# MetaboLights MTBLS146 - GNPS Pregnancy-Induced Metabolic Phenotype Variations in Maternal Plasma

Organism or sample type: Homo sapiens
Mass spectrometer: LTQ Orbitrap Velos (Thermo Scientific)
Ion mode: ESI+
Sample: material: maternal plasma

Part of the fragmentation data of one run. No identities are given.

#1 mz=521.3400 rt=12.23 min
Peak	M/Z	Relative intensity
1	185.2077	0.03
2	258.2654	0.01
3	443.4218	0.01
4	502.3233	0.33
5	503.1792	1.00
6	504.2903	0.02

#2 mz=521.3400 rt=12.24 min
Peak	M/Z	Relative intensity
1	185.1448	0.03
2	258.2565	0.01
3	443.3917	0.01
4	502.6608	1.00
5	503.4473	0.41

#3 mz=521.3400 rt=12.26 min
Peak	M/Z	Relative intensity
1	185.1555	0.03
2	258.2747	0.01
3	502.6661	1.00
4	503.4928	0.51

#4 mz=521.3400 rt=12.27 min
Peak	M/Z	Relative intensity
1	185.0987	0.06
2	258.2114	0.02
3	443.3580	0.01
4	461.3294	0.01
5	503.5821	1.00

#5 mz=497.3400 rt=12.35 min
Peak	M/Z	Relative intensity
1	258.3138	0.02
2	419.4501	0.02
3	479.5558	1.00
4	480.3500	0.04

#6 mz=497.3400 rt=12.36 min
Peak	M/Z	Relative intensity
1	185.0963	0.10
2	258.2247	0.03
3	419.3413	0.02
4	479.3922	1.00
5	480.0098	0.04

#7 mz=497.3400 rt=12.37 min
Peak	M/Z	Relative intensity
1	184.1063	1.00
2	185.1039	0.08
3	258.3183	0.02
4	419.3424	0.01
5	479.3906	0.82
6	480.0795	0.03

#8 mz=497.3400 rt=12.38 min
Peak	M/Z	Relative intensity
1	184.1024	0.33
2	185.0882	0.03
3	478.4813	1.00
4	479.3932	0.44
5	480.0843	0.02

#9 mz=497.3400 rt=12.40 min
Peak	M/Z	Relative intensity
1	184.1238	0.85
2	185.0919	0.10
3	258.2026	0.02
4	479.4019	1.00
5	480.0750	0.05

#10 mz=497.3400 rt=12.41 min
Peak	M/Z	Relative intensity
1	184.0887	0.47
2	185.1055	0.06
3	258.3062	0.01
4	478.4572	1.00
5	479.3871	0.79
6	480.0558	0.03

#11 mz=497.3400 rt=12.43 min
Peak	M/Z	Relative intensity
1	184.0726	0.49
2	185.0556	0.06
3	478.4090	1.00
4	479.3602	0.81
5	480.0066	0.03

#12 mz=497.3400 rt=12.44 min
Peak	M/Z	Relative intensity
1	184.0877	0.48
2	185.0704	0.05
3	478.3864	1.00
4	479.3344	0.74
5	479.9776	0.03
